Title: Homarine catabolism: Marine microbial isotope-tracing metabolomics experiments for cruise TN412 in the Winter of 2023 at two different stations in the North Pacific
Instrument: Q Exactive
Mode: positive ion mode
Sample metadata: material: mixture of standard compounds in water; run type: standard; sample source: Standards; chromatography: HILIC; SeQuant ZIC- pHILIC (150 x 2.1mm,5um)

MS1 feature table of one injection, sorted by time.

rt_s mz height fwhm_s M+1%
956 141.005 2.9e4 15 -
956 61.048 2.9e4 18 -
956 319.114 2.8e4 16 -
956 220.920 7.9e4 72 -
956 123.067 5.9e4 24 -
956 178.963 4.9e4 59 -
956 98.061 3.7e4 26 -
956 175.098 2.6e4 42 -
957 85.077 1.6e5 13 -
957 103.087 8.7e4 9 -
957 97.040 6.6e4 76 -
957 179.093 4.8e4 17 -
957 109.076 4.5e4 31 -
957 124.051 4.1e4 46 -
957 182.092 2.6e4 8 -
957 181.108 2.6e4 10 -
958 87.056 7.1e4 74 -
958 226.936 5.1e4 19 -
958 100.051 4.6e4 25 -
958 149.082 4.4e4 23 -
958 119.082 3.1e4 7 -
959 124.087 2.0e5 9 -
959 99.056 1.7e5 148 -
959 112.087 1.6e5 20 -
959 223.987 7.1e4 189 -
959 221.023 6.1e4 109 -
959 96.056 5.2e4 23 -
959 108.056 4.7e4 61 -
959 100.040 4.0e4 23 -
959 153.077 3.9e4 28 -
959 141.077 3.5e4 26 -
959 139.098 3.2e4 27 -
959 193.109 2.7e4 22 -
960 101.071 2.3e5 14 -
960 140.082 1.6e5 16 -
960 97.077 1.6e5 23 -
960 122.072 1.5e5 55 -
960 113.071 1.4e5 45 -
960 186.944 1.4e5 32 -
960 137.082 1.2e5 20 -
